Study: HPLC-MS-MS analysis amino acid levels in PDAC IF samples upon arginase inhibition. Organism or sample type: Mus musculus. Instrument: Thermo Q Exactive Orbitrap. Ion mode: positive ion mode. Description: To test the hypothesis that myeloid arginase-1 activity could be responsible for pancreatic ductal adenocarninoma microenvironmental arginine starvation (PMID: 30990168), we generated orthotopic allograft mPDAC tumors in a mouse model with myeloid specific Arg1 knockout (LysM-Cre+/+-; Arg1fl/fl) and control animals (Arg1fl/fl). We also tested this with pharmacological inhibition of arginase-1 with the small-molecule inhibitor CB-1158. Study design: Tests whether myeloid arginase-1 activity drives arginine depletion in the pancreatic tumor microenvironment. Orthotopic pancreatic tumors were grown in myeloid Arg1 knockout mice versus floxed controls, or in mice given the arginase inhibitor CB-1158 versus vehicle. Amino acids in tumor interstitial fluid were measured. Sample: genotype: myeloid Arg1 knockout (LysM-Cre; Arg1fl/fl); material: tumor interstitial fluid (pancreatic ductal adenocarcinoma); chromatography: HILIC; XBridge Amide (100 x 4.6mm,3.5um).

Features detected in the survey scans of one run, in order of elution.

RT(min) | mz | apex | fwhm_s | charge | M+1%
5.25 | 270.1909 | 4.8e4 | 12 | - | -
5.25 | 253.1643 | 3.9e4 | 12 | - | -
5.25 | 230.1398 | 3.8e4 | 16 | - | -
5.25 | 438.3426 | 3.5e4 | 6 | - | -
5.25 | 444.3315 | 3.3e4 | 51 | - | -
5.25 | 259.2127 | 3.0e4 | 13 | - | -
5.25 | 190.9241 | 2.9e4 | 10 | - | -
5.25 | 443.2967 | 2.7e4 | 6 | - | -
5.28 | 284.3308 | 4.2e5 | 7 | 1 | 23
5.28 | 138.0912 | 2.6e5 | 12 | - | -
5.28 | 346.3310 | 2.3e5 | 29 | 1 | 24
5.28 | 402.2691 | 1.3e5 | 9 | - | -
5.28 | 358.2428 | 1.3e5 | 10 | - | -
5.28 | 379.1724 | 1.2e5 | 10 | - | -
5.28 | 207.1236 | 9.3e4 | 16 | - | -
5.28 | 232.1904 | 8.0e4 | 12 | - | -
5.28 | 319.1725 | 6.6e4 | 10 | - | -
5.28 | 298.2736 | 6.5e4 | 10 | - | -
5.28 | 242.2838 | 5.1e4 | 12 | - | -
5.28 | 282.8506 | 4.8e4 | 21 | - | -
5.28 | 374.3621 | 3.8e4 | 51 | - | -
5.28 | 164.9672 | 3.5e4 | 23 | - | -
5.28 | 363.1985 | 3.4e4 | 9 | - | -
5.28 | 438.3784 | 3.0e4 | 29 | - | -
5.28 | 496.3835 | 2.9e4 | 6 | - | -
5.28 | 117.0843 | 2.6e4 | 19 | - | -
5.28 | 93.0447 | 2.5e4 | 44 | - | -
5.30 | 446.2953 | 1.5e5 | 7 | 1 | 19
5.30 | 193.1573 | 1.4e5 | 9 | - | -
5.30 | 490.3211 | 1.3e5 | 12 | - | -
5.30 | 467.2248 | 1.2e5 | 9 | - | -
5.30 | 423.1986 | 1.2e5 | 10 | - | -
5.30 | 432.1914 | 1.0e5 | 7 | - | -
5.30 | 236.1662 | 8.3e4 | 15 | - | -
5.30 | 182.0812 | 7.0e4 | 17 | - | -
5.30 | 337.1042 | 6.2e4 | 7 | - | -
5.30 | 299.1485 | 6.1e4 | 9 | - | -
5.30 | 150.0549 | 6.0e4 | 10 | - | -
5.30 | 482.3687 | 5.2e4 | 6 | - | -
5.30 | 316.1751 | 4.8e4 | 7 | - | -
5.30 | 330.3361 | 4.3e4 | 10 | - | -
5.30 | 418.2434 | 4.0e4 | 35 | - | -
5.30 | 316.7959 | 3.3e4 | 22 | - | -
5.30 | 137.0709 | 2.5e4 | 46 | - | -
5.33 | 256.2997 | 4.4e5 | 7 | 1 | 15
5.33 | 191.0080 | 3.4e5 | 9 | - | -
5.33 | 206.9819 | 3.2e5 | 9 | - | -
5.33 | 228.2684 | 3.0e5 | 7 | - | -
5.33 | 369.2854 | 2.2e5 | 7 | - | -
5.33 | 308.0999 | 2.2e5 | 6 | - | -
5.33 | 253.2636 | 1.3e5 | 6 | - | -
5.33 | 288.3008 | 1.2e5 | 6 | - | -
5.33 | 408.2222 | 1.2e5 | 7 | - | -
5.33 | 175.0340 | 1.2e5 | 9 | - | -
5.33 | 290.1271 | 1.1e5 | 10 | - | -
5.33 | 456.4039 | 1.0e5 | 4 | - | -
5.33 | 372.3466 | 9.6e4 | 10 | - | -
5.33 | 314.3414 | 7.1e4 | 6 | - | -
5.33 | 416.3730 | 5.7e4 | 10 | - | -
5.33 | 313.2367 | 3.7e4 | 6 | - | -
5.33 | 342.3360 | 3.5e4 | 6 | - | -
5.33 | 276.2280 | 3.4e4 | 6 | - | -
5.33 | 218.1747 | 3.3e4 | 7 | - | -
5.33 | 124.0756 | 3.1e4 | 25 | - | -
5.35 | 370.2583 | 5.8e5 | 7 | 1 | 22
5.35 | 454.3886 | 3.8e5 | 6 | 1 | 29
5.35 | 192.1521 | 3.5e5 | 16 | - | -
5.35 | 452.3731 | 3.0e5 | 6 | - | -
5.35 | 450.3576 | 2.1e5 | 7 | - | -
5.35 | 430.3887 | 1.6e5 | 6 | - | -
5.35 | 302.3050 | 1.4e5 | 6 | - | -
5.35 | 185.1283 | 1.2e5 | 7 | - | -
5.35 | 268.2036 | 1.2e5 | 6 | - | -
5.35 | 476.3727 | 1.0e5 | 6 | - | -
5.35 | 286.3103 | 9.2e4 | 7 | - | -
5.35 | 213.1595 | 8.3e4 | 7 | - | -
5.35 | 335.2212 | 6.7e4 | 6 | - | -
5.35 | 252.2298 | 6.0e4 | 6 | - | -
5.35 | 170.1413 | 4.6e4 | 6 | - | -
5.35 | 287.2077 | 4.6e4 | 16 | - | -
5.35 | 208.9799 | 4.5e4 | 7 | - | -
5.35 | 344.3154 | 4.5e4 | 10 | - | -
5.35 | 391.1871 | 4.5e4 | 6 | - | -
5.35 | 401.3117 | 4.1e4 | 13 | - | -
5.35 | 211.1051 | 4.0e4 | 6 | - | -
5.37 | 402.3578 | 5.0e5 | 7 | 1 | 26
5.37 | 414.3575 | 2.0e5 | 6 | 1 | 21
5.37 | 200.2372 | 1.7e5 | 6 | - | -
5.37 | 446.3249 | 1.2e5 | 7 | - | -
5.37 | 464.3133 | 9.2e4 | 7 | - | -
5.37 | 284.2946 | 8.1e4 | 9 | - | -
5.37 | 403.2085 | 6.5e4 | 7 | - | -
5.37 | 180.0687 | 6.3e4 | 10 | - | -
5.37 | 244.2633 | 5.8e4 | 7 | - | -
5.37 | 244.1542 | 4.3e4 | 6 | - | -
5.37 | 320.2064 | 2.6e4 | 13 | - | -
5.37 | 146.0600 | 2.6e4 | 23 | - | -
5.40 | 438.2975 | 2.4e5 | 7 | 1 | 26
5.40 | 86.0600 | 9.7e4 | 42 | - | -
5.40 | 218.1901 | 9.2e4 | 9 | - | -
